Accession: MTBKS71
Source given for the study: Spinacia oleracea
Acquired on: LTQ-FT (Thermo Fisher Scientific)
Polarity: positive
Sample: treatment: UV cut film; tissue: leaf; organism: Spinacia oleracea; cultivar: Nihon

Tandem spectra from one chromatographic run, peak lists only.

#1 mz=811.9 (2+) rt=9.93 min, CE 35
* 666.2; 213
* 667.0; 82
* 680.2; 641
* 680.9; 311
* 723.0; 236
* 736.8; 999
* 737.5; 462
* 788.4; 222
* 793.6; 121
* 1066.4; 118
* 1164.5; 97
* 1165.5; 248
* 1166.5; 87
* 1222.4; 129

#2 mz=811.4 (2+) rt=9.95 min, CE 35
* 666.1; 338
* 680.1; 919
* 681.0; 170
* 722.7; 274
* 736.2; 634
* 736.9; 999
* 788.1; 185
* 793.2; 110
* 1065.4; 114
* 1066.4; 84
* 1164.5; 252
* 1165.4; 222
* 1221.4; 140
* 1222.5; 105

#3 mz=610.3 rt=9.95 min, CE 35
* 195.1; 179
* 236.1; 93
* 365.2; 135
* 366.2; 54
* 368.3; 100
* 397.2; 974
* 398.2; 251
* 434.2; 38
* 436.1; 154
* 437.2; 35
* 448.2; 999
* 449.3; 239
* 577.3; 246
* 578.3; 84

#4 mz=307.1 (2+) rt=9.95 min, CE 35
* 130.2; 999
* 242.6; 298
* 260.7; 36
* 269.7; 324
* 275.6; 537
* 289.2; 28
* 298.5; 847
* 299.2; 49
* 355.0; 997
* 356.1; 41
* 381.1; 67
* 409.1; 122
* 484.1; 510
* 538.1; 159

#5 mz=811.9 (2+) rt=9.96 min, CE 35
* 666.2; 236
* 667.0; 81
* 680.2; 657
* 681.0; 327
* 723.1; 205
* 736.7; 999
* 737.4; 438
* 788.5; 197
* 794.0; 112
* 1066.4; 116
* 1164.7; 144
* 1165.5; 197
* 1166.4; 88
* 1222.5; 118

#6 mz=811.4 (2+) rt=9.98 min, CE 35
* 666.2; 228
* 680.1; 728
* 680.9; 190
* 722.7; 167
* 736.7; 999
* 737.5; 212
* 788.2; 154
* 793.2; 88
* 1065.3; 74
* 1066.4; 76
* 1164.5; 133
* 1165.5; 187
* 1221.5; 77
* 1222.4; 112

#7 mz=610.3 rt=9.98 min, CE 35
* 174.2; 33
* 195.1; 175
* 224.2; 27
* 236.2; 90
* 365.3; 156
* 366.3; 43
* 368.2; 105
* 397.2; 999
* 398.2; 219
* 436.1; 139
* 448.2; 983
* 449.2; 225
* 577.2; 238
* 578.2; 77

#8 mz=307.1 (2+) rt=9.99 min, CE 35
* 130.1; 862
* 231.1; 34
* 242.8; 269
* 260.6; 27
* 269.6; 323
* 275.6; 490
* 298.6; 901
* 355.2; 999
* 356.2; 40
* 381.0; 68
* 409.0; 146
* 466.2; 28
* 484.1; 443
* 538.1; 140

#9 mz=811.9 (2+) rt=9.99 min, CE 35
* 666.2; 257
* 667.0; 108
* 680.2; 673
* 680.9; 393
* 722.8; 178
* 736.7; 999
* 737.4; 538
* 788.3; 142
* 793.6; 102
* 1066.4; 109
* 1164.4; 134
* 1165.4; 249
* 1166.4; 139
* 1222.5; 147

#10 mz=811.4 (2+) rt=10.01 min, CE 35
* 665.7; 85
* 666.5; 188
* 680.1; 617
* 681.0; 124
* 722.3; 83
* 723.1; 158
* 736.6; 999
* 737.5; 165
* 788.1; 169
* 1065.4; 75
* 1164.4; 148
* 1165.4; 145
* 1221.5; 94
* 1222.5; 82

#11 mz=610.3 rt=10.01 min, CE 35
* 174.1; 34
* 195.1; 189
* 236.2; 100
* 365.2; 129
* 366.2; 50
* 368.2; 120
* 397.1; 948
* 398.2; 250
* 434.3; 29
* 436.1; 130
* 448.2; 999
* 449.2; 225
* 577.2; 239
* 578.2; 85

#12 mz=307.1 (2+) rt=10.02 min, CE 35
* 130.1; 857
* 231.1; 28
* 242.7; 314
* 269.6; 333
* 275.6; 481
* 298.5; 922
* 355.1; 999
* 356.1; 23
* 381.0; 71
* 409.1; 147
* 466.1; 31
* 484.0; 460
* 485.1; 33
* 538.1; 115

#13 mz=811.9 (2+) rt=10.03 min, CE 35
* 666.2; 174
* 680.2; 509
* 681.0; 182
* 722.8; 108
* 723.4; 68
* 728.0; 66
* 736.9; 999
* 788.3; 118
* 789.0; 68
* 794.0; 66
* 1066.4; 75
* 1164.6; 88
* 1165.5; 169
* 1222.5; 93

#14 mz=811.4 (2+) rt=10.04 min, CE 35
* 666.1; 208
* 679.7; 339
* 680.4; 503
* 722.3; 80
* 723.0; 170
* 727.7; 69
* 736.6; 999
* 737.4; 171
* 788.2; 155
* 1065.4; 71
* 1164.5; 184
* 1165.4; 160
* 1221.4; 74
* 1222.5; 98

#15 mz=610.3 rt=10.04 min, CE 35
* 195.2; 146
* 236.1; 80
* 365.2; 131
* 366.3; 54
* 368.2; 112
* 397.2; 808
* 398.2; 241
* 436.2; 98
* 437.2; 32
* 448.1; 999
* 449.3; 245
* 577.2; 214
* 578.2; 98
* 592.1; 32

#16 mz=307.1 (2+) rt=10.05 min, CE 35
* 130.1; 926
* 242.7; 296
* 269.6; 375
* 275.6; 524
* 289.1; 31
* 298.6; 900
* 299.2; 27
* 355.1; 999
* 356.1; 34
* 381.1; 69
* 409.2; 146
* 466.1; 26
* 484.1; 552
* 538.1; 154

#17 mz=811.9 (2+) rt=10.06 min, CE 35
* 666.2; 176
* 667.0; 100
* 680.2; 680
* 681.0; 290
* 722.9; 194
* 736.8; 999
* 737.5; 359
* 788.3; 137
* 789.0; 94
* 793.5; 101
* 1066.3; 99
* 1164.5; 120
* 1165.5; 212
* 1222.5; 136

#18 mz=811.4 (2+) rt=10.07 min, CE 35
* 666.1; 363
* 679.7; 583
* 680.3; 580
* 681.0; 204
* 722.4; 185
* 723.0; 185
* 736.3; 871
* 737.0; 999
* 788.0; 263
* 1065.4; 143
* 1164.4; 349
* 1165.5; 236
* 1221.4; 176
* 1222.5; 133

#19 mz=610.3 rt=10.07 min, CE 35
* 174.2; 43
* 195.1; 162
* 236.2; 94
* 365.2; 139
* 366.2; 54
* 368.2; 126
* 397.2; 977
* 398.2; 265
* 436.1; 122
* 448.2; 999
* 449.2; 259
* 577.2; 260
* 578.3; 100
* 592.2; 34

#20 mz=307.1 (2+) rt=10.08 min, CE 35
* 130.1; 909
* 242.8; 343
* 260.8; 32
* 269.5; 319
* 275.6; 534
* 298.6; 900
* 299.2; 49
* 355.0; 999
* 356.2; 43
* 381.0; 59
* 409.2; 136
* 484.1; 552
* 485.1; 33
* 538.1; 169

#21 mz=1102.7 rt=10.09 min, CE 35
* 339.2; 67
* 485.5; 177
* 486.3; 112
* 607.4; 64
* 608.3; 69
* 647.1; 183
* 648.2; 234
* 665.3; 660
* 666.2; 999
* 892.5; 78
* 893.3; 81
* 989.6; 62
* 1044.4; 399
* 1084.5; 306

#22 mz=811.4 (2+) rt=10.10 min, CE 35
* 666.1; 209
* 680.1; 703
* 681.0; 142
* 722.4; 89
* 723.0; 145
* 727.6; 72
* 736.6; 999
* 737.3; 223
* 788.2; 153
* 1065.4; 95
* 1164.4; 194
* 1165.4; 170
* 1221.5; 118
* 1222.6; 98

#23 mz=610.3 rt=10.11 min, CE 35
* 174.1; 30
* 195.1; 165
* 224.1; 32
* 236.1; 98
* 365.2; 147
* 366.2; 46
* 368.2; 103
* 397.2; 910
* 398.2; 220
* 436.0; 127
* 448.2; 999
* 449.2; 195
* 577.2; 209
* 578.2; 72

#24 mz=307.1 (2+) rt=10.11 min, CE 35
* 130.1; 938
* 231.0; 28
* 242.6; 291
* 243.2; 49
* 269.7; 292
* 275.7; 450
* 298.5; 999
* 299.2; 79
* 355.1; 964
* 356.1; 30
* 381.0; 77
* 409.1; 102
* 484.1; 589
* 538.1; 157

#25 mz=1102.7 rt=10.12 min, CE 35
* 372.2; 62
* 485.4; 77
* 486.3; 138
* 504.5; 76
* 608.3; 71
* 633.3; 70
* 647.3; 222
* 648.2; 316
* 665.2; 668
* 666.3; 999
* 892.3; 69
* 893.2; 92
* 1044.4; 266
* 1084.5; 307

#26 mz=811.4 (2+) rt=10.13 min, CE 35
* 666.1; 213
* 679.7; 338
* 680.4; 451
* 722.6; 179
* 736.5; 999
* 737.5; 208
* 788.1; 130
* 793.2; 95
* 1065.3; 74
* 1066.4; 64
* 1164.5; 191
* 1165.5; 148
* 1221.5; 117
* 1222.5; 80

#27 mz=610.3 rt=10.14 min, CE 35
* 174.1; 41
* 195.1; 180
* 236.1; 90
* 365.2; 143
* 366.3; 55
* 368.1; 115
* 397.2; 972
* 398.3; 261
* 434.1; 36
* 436.0; 134
* 448.2; 999
* 449.2; 199
* 577.3; 235
* 578.3; 71

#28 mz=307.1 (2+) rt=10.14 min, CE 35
* 130.1; 933
* 242.7; 305
* 260.8; 24
* 269.6; 352
* 270.3; 21
* 275.6; 526
* 298.5; 966
* 299.3; 31
* 355.1; 999
* 381.0; 70
* 409.1; 139
* 466.2; 32
* 484.0; 539
* 538.1; 165

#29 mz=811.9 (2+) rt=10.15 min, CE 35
* 666.2; 211
* 666.9; 146
* 680.2; 729
* 681.0; 412
* 723.0; 296
* 736.7; 999
* 737.5; 485
* 788.6; 259
* 793.6; 121
* 1066.5; 101
* 1164.6; 132
* 1165.5; 279
* 1166.4; 116
* 1222.6; 155

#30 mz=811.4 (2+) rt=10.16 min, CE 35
* 666.1; 235
* 679.8; 291
* 680.4; 566
* 722.6; 154
* 728.0; 76
* 736.6; 999
* 737.4; 183
* 788.6; 149
* 793.1; 73
* 1066.4; 79
* 1164.5; 176
* 1165.5; 174
* 1221.5; 113
* 1222.5; 103

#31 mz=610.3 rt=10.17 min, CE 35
* 174.1; 33
* 192.1; 34
* 195.1; 191
* 236.2; 101
* 365.3; 147
* 366.4; 75
* 368.2; 115
* 397.3; 976
* 398.2; 304
* 436.1; 159
* 448.2; 999
* 449.2; 268
* 577.2; 221
* 578.2; 99

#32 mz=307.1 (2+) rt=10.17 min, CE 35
* 130.1; 863
* 231.1; 38
* 235.0; 34
* 242.7; 342
* 260.8; 32
* 269.6; 339
* 275.7; 417
* 298.6; 863
* 355.1; 999
* 381.0; 66
* 409.1; 143
* 466.1; 28
* 484.1; 522
* 538.1; 155

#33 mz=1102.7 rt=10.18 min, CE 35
* 339.1; 101
* 485.3; 145
* 486.3; 178
* 607.3; 109
* 608.4; 111
* 647.2; 206
* 648.4; 272
* 665.2; 737
* 666.3; 999
* 892.2; 85
* 893.2; 135
* 989.5; 81
* 1044.3; 314
* 1084.4; 414

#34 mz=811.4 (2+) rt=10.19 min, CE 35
* 666.1; 254
* 680.0; 696
* 680.8; 118
* 722.7; 187
* 736.6; 999
* 737.4; 253
* 788.1; 179
* 793.1; 86
* 794.1; 70
* 1065.4; 92
* 1164.4; 186
* 1165.5; 172
* 1221.5; 107
* 1222.4; 107

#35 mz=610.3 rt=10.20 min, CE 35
* 192.2; 36
* 195.1; 187
* 236.1; 112
* 365.2; 150
* 366.3; 56
* 368.2; 121
* 397.2; 919
* 398.2; 306
* 436.1; 125
* 437.2; 36
* 448.2; 999
* 449.2; 270
* 577.2; 233
* 578.2; 90

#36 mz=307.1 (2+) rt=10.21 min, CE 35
* 130.1; 844
* 179.1; 35
* 231.0; 32
* 242.6; 262
* 243.3; 39
* 269.6; 336
* 275.6; 531
* 298.5; 835
* 299.3; 45
* 355.1; 999
* 381.0; 60
* 409.0; 104
* 484.0; 559
* 538.1; 133

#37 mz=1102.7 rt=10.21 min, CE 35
* 485.2; 198
* 486.3; 167
* 487.3; 80
* 505.3; 65
* 607.3; 74
* 608.3; 77
* 633.3; 75
* 647.3; 261
* 648.4; 387
* 665.2; 919
* 666.3; 999
* 892.5; 82
* 1044.4; 473
* 1084.4; 369

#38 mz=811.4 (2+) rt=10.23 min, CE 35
* 666.1; 227
* 679.8; 359
* 680.5; 420
* 722.6; 180
* 736.6; 999
* 737.5; 153
* 788.1; 180
* 793.6; 56
* 1065.4; 89
* 1066.4; 58
* 1164.4; 195
* 1165.5; 142
* 1221.5; 99
* 1222.5; 92

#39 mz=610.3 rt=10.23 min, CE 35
* 195.1; 178
* 224.1; 34
* 236.2; 89
* 365.2; 129
* 366.3; 48
* 368.2; 117
* 397.2; 999
* 398.3; 228
* 434.3; 35
* 436.1; 146
* 448.2; 979
* 449.2; 260
* 577.2; 224
* 578.3; 82

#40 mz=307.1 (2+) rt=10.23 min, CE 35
* 130.1; 925
* 177.2; 25
* 231.1; 32
* 242.7; 271
* 269.6; 333
* 275.6; 529
* 289.0; 37
* 298.6; 931
* 355.1; 999
* 381.0; 52
* 409.1; 116
* 466.1; 35
* 484.0; 518
* 538.1; 117

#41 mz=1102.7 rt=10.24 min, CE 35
* 339.1; 87
* 340.3; 100
* 485.2; 148
* 486.2; 175
* 607.4; 93
* 608.3; 128
* 647.3; 255
* 648.3; 285
* 665.3; 679
* 666.3; 999
* 834.3; 69
* 893.3; 103
* 1044.2; 388
* 1084.5; 396

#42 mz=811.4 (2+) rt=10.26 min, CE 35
* 666.1; 339
* 679.8; 485
* 680.5; 702
* 722.6; 262
* 736.2; 712
* 737.0; 999
* 788.1; 250
* 793.2; 116
* 1065.4; 138
* 1066.4; 103
* 1164.4; 299
* 1165.5; 243
* 1221.5; 146
* 1222.5; 111

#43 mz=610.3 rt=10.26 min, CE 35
* 174.2; 30
* 195.1; 195
* 236.1; 86
* 365.3; 136
* 366.3; 46
* 368.2; 127
* 397.2; 999
* 398.2; 247
* 434.2; 29
* 436.1; 128
* 448.2; 972
* 449.2; 211
* 577.2; 246
* 578.3; 86

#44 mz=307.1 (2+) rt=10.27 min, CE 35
* 130.2; 969
* 231.1; 29
* 235.1; 35
* 242.7; 359
* 269.6; 389
* 275.6; 550
* 289.2; 34
* 298.6; 894
* 355.1; 999
* 381.1; 70
* 409.0; 136
* 466.1; 31
* 484.0; 561
* 538.1; 170

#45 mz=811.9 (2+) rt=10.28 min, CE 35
* 666.3; 238
* 680.2; 647
* 681.0; 328
* 722.8; 176
* 723.5; 93
* 736.7; 999
* 737.4; 539
* 788.5; 203
* 794.0; 96
* 1066.4; 110
* 1164.4; 96
* 1165.5; 252
* 1166.5; 109
* 1222.5; 130

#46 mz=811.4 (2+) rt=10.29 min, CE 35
* 666.1; 227
* 679.8; 370
* 680.5; 504
* 722.3; 71
* 723.0; 199
* 736.6; 999
* 737.4; 287
* 788.5; 113
* 1065.4; 76
* 1164.5; 170
* 1165.5; 174
* 1166.4; 72
* 1221.5; 97
* 1222.5; 90

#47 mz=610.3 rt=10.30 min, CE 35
* 174.2; 34
* 195.1; 187
* 236.1; 94
* 365.2; 144
* 366.2; 47
* 368.2; 112
* 397.2; 999
* 398.2; 232
* 436.2; 107
* 448.1; 918
* 449.2; 216
* 577.3; 251
* 578.3; 83
* 592.2; 32

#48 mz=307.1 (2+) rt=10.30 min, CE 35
* 130.1; 994
* 231.1; 40
* 242.6; 325
* 243.3; 52
* 269.6; 347
* 275.6; 585
* 289.2; 38
* 298.6; 999
* 355.0; 967
* 356.1; 37
* 381.1; 91
* 409.1; 120
* 484.2; 585
* 538.1; 139

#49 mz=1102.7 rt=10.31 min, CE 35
* 339.3; 53
* 340.3; 45
* 485.3; 180
* 486.3; 147
* 607.3; 66
* 647.3; 171
* 648.3; 245
* 665.2; 553
* 666.2; 999
* 860.4; 47
* 892.4; 92
* 989.5; 49
* 1044.4; 353
* 1084.4; 334

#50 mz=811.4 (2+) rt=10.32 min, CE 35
* 666.1; 258
* 680.1; 713
* 680.9; 178
* 722.9; 207
* 736.6; 999
* 737.5; 223
* 788.2; 155
* 793.2; 76
* 1065.4; 87
* 1066.4; 84
* 1164.4; 198
* 1165.4; 179
* 1221.4; 83
* 1222.5; 112

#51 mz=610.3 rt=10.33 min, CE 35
* 174.2; 33
* 195.1; 171
* 236.1; 102
* 365.2; 144
* 366.3; 50
* 368.2; 114
* 397.2; 999
* 398.2; 251
* 434.2; 33
* 436.1; 134
* 448.2; 970
* 449.2; 234
* 577.3; 262
* 578.3; 85

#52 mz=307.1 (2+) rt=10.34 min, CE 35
* 130.2; 945
* 242.7; 279
* 260.5; 36
* 269.6; 265
* 275.6; 488
* 289.1; 52
* 298.5; 854
* 299.1; 53
* 355.1; 999
* 381.0; 75
* 409.1; 107
* 484.0; 482
* 485.1; 37
* 538.0; 160

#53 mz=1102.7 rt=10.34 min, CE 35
* 339.2; 59
* 485.5; 59
* 486.2; 219
* 487.2; 58
* 607.2; 84
* 608.3; 122
* 647.4; 170
* 648.3; 212
* 665.2; 688
* 666.2; 999
* 892.3; 161
* 893.3; 55
* 1044.4; 271
* 1084.7; 213

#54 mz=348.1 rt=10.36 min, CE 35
* 119.2; 61
* 136.1; 999

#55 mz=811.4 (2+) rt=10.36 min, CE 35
* 666.1; 205
* 680.1; 604
* 681.0; 108
* 722.3; 82
* 723.0; 119
* 736.6; 999
* 737.5; 182
* 788.6; 142
* 793.5; 60
* 1065.4; 72
* 1164.4; 163
* 1165.4; 158
* 1221.4; 96
* 1222.5; 82

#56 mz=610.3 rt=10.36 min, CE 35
* 195.1; 172
* 224.2; 34
* 236.1; 90
* 365.2; 134
* 366.2; 53
* 368.2; 117
* 397.2; 873
* 398.2; 262
* 434.2; 34
* 436.0; 117
* 448.2; 999
* 449.2; 224
* 577.2; 215
* 578.3; 100

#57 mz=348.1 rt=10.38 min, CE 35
* 119.1; 50
* 136.1; 999

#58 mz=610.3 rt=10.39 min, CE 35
* 195.1; 180
* 236.1; 108
* 336.1; 30
* 365.2; 130
* 366.2; 54
* 368.2; 103
* 397.2; 979
* 398.2; 232
* 434.1; 31
* 436.1; 117
* 448.2; 999
* 449.1; 235
* 577.2; 242
* 578.3; 83

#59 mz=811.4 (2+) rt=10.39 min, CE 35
* 665.8; 175
* 666.5; 214
* 680.0; 999
* 681.0; 163
* 722.4; 147
* 723.1; 164
* 736.2; 756
* 737.0; 932
* 788.1; 222
* 793.5; 117
* 1065.4; 143
* 1164.4; 301
* 1165.5; 219
* 1221.5; 146

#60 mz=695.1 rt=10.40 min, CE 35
* 348.1; 999

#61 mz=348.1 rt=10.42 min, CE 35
* 119.2; 54
* 136.0; 999

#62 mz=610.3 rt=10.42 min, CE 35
* 174.2; 39
* 195.2; 151
* 236.2; 82
* 365.2; 142
* 366.3; 52
* 368.1; 124
* 397.2; 921
* 398.2; 246
* 434.2; 36
* 436.1; 143
* 448.2; 999
* 449.2; 258
* 577.2; 244
* 578.2; 78

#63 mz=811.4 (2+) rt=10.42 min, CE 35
* 665.8; 118
* 666.5; 132
* 680.0; 741
* 681.0; 108
* 722.6; 214
* 736.5; 999
* 737.5; 208
* 787.8; 113
* 788.5; 104
* 793.6; 83
* 1065.4; 86
* 1164.4; 204
* 1165.4; 152
* 1221.5; 97

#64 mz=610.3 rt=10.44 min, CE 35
* 174.1; 33
* 195.1; 182
* 224.2; 37
* 236.1; 92
* 365.2; 126
* 366.3; 48
* 368.3; 105
* 397.2; 999
* 398.2; 244
* 436.1; 133
* 448.2; 948
* 449.3; 228
* 577.2; 213
* 578.2; 84

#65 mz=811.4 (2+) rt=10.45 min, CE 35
* 666.1; 303
* 680.1; 999
* 681.1; 151
* 722.6; 301
* 728.2; 94
* 736.2; 628
* 736.9; 886
* 788.1; 184
* 793.6; 121
* 1065.4; 105
* 1164.4; 250
* 1165.5; 210
* 1221.5; 130
* 1222.4; 112

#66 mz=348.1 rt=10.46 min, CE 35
* 119.2; 58
* 136.1; 999
* 332.2; 56

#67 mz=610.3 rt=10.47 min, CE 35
* 174.2; 36
* 195.2; 168
* 236.2; 94
* 365.2; 146
* 366.2; 43
* 368.3; 115
* 397.2; 999
* 398.3; 238
* 434.2; 33
* 436.1; 118
* 448.2; 979
* 449.2; 238
* 577.2; 231
* 578.3; 103

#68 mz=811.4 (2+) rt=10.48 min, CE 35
* 666.1; 234
* 680.0; 597
* 681.0; 146
* 722.6; 163
* 727.7; 79
* 736.6; 999
* 737.4; 166
* 788.1; 167
* 793.1; 66
* 1065.4; 71
* 1164.4; 165
* 1165.5; 152
* 1221.5; 88
* 1222.4; 102

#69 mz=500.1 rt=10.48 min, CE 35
* 156.4; 399
* 324.3; 406
* 341.2; 577
* 371.1; 782
* 427.6; 539
* 463.7; 963
* 480.8; 519
* 482.0; 999
* 483.2; 546

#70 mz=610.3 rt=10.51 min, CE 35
* 195.2; 174
* 224.1; 33
* 236.2; 98
* 365.2; 133
* 366.2; 49
* 368.2; 104
* 397.2; 958
* 398.3; 232
* 434.2; 41
* 436.1; 118
* 448.2; 999
* 449.3; 231
* 577.2; 211
* 578.3; 96

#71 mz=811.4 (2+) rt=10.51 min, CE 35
* 666.0; 215
* 680.1; 717
* 681.0; 112
* 722.6; 201
* 736.5; 999
* 737.5; 190
* 787.8; 82
* 788.5; 112
* 793.2; 61
* 1065.4; 94
* 1164.4; 198
* 1165.5; 134
* 1221.5; 100
* 1222.5; 86

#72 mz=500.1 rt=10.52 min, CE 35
* 225.2; 852
* 231.5; 318
* 276.0; 903
* 307.2; 999
* 308.1; 485
* 319.0; 819
* 370.9; 585
* 453.3; 658
* 471.0; 320

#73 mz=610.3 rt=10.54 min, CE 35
* 174.2; 37
* 195.1; 176
* 236.1; 93
* 365.2; 150
* 366.2; 59
* 368.2; 119
* 397.2; 961
* 398.2; 240
* 436.2; 117
* 448.2; 999
* 449.2; 255
* 577.2; 238
* 578.3; 73
* 592.2; 38

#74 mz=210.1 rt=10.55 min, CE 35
* 175.0; 68
* 192.9; 999

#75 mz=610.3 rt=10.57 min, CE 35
* 174.2; 34
* 195.1; 177
* 236.2; 94
* 365.2; 139
* 366.2; 62
* 368.2; 110
* 397.3; 984
* 398.3; 246
* 434.1; 32
* 436.1; 134
* 448.2; 999
* 449.2; 227
* 577.2; 238
* 578.2; 90

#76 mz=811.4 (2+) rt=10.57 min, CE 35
* 665.7; 99
* 666.5; 135
* 680.0; 706
* 680.9; 172
* 722.3; 82
* 723.0; 151
* 736.6; 999
* 737.5; 212
* 787.9; 82
* 788.6; 97
* 1164.5; 197
* 1165.5; 170
* 1221.5; 107
* 1222.5; 94

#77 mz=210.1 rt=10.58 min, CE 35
* 175.1; 59
* 192.9; 999

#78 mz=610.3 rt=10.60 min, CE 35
* 174.1; 36
* 195.1; 182
* 236.2; 90
* 365.2; 129
* 366.2; 56
* 368.2; 106
* 397.2; 999
* 398.2; 270
* 434.2; 30
* 436.0; 134
* 448.1; 931
* 449.2; 251
* 577.2; 239
* 578.3; 102

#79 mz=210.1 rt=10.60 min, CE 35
* 175.0; 66
* 192.9; 999

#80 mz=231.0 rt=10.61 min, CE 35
* 116.1; 144
* 147.2; 47
* 152.0; 35
* 157.0; 90
* 171.2; 42
* 173.1; 99
* 185.2; 200
* 195.2; 75
* 196.2; 159
* 200.2; 35
* 203.2; 64
* 213.1; 999
* 214.1; 178
* 220.8; 40

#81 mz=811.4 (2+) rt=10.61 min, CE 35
* 666.1; 210
* 680.1; 728
* 681.0; 201
* 723.0; 190
* 727.7; 78
* 736.6; 999
* 737.4; 260
* 788.1; 130
* 1065.4; 92
* 1164.5; 199
* 1165.4; 249
* 1166.4; 76
* 1221.4; 96
* 1222.5; 147

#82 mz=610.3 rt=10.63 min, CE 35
* 195.1; 188
* 224.1; 34
* 236.1; 89
* 365.3; 139
* 366.2; 37
* 368.1; 114
* 397.2; 999
* 398.2; 235
* 434.2; 33
* 436.1; 138
* 448.2; 996
* 449.2; 217
* 577.2; 225
* 578.2; 80

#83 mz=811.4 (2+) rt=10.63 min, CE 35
* 666.1; 216
* 680.1; 699
* 680.9; 143
* 722.7; 197
* 736.6; 999
* 737.4; 217
* 788.5; 137
* 793.1; 102
* 1065.4; 98
* 1066.4; 74
* 1164.5; 189
* 1165.5; 166
* 1221.5; 107
* 1222.5; 96

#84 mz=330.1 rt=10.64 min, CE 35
* 136.1; 39
* 150.1; 591
* 168.1; 999

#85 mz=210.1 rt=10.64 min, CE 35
* 175.0; 71
* 192.9; 999

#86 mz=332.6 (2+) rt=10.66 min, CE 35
* 123.1; 999
* 136.2; 47
* 232.1; 56
* 428.1; 28
* 524.0; 547
* 541.9; 872

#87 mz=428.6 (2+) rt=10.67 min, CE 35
* 136.0; 999
* 232.1; 26
* 266.1; 40
* 299.2; 35
* 309.1; 54
* 329.9; 90
* 338.9; 32
* 348.1; 481
* 349.2; 75
* 366.1; 34
* 381.6; 31
* 383.6; 30
* 385.1; 98
* 410.1; 77

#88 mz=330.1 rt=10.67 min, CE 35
* 136.2; 118
* 150.1; 566
* 168.2; 999

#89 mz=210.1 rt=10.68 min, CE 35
* 174.9; 66
* 192.9; 999

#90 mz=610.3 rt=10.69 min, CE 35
* 174.1; 36
* 195.1; 187
* 236.2; 98
* 365.2; 135
* 366.3; 53
* 368.2; 103
* 397.2; 999
* 398.2; 240
* 434.2; 35
* 436.1; 136
* 448.1; 987
* 449.2; 235
* 577.2; 254
* 578.3; 77

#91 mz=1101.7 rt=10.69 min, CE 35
* 339.2; 58
* 485.3; 175
* 486.2; 107
* 504.1; 45
* 514.2; 37
* 607.3; 109
* 632.2; 56
* 647.3; 270
* 665.3; 999
* 745.3; 37
* 891.2; 38
* 892.3; 50
* 1043.4; 187
* 1083.7; 173
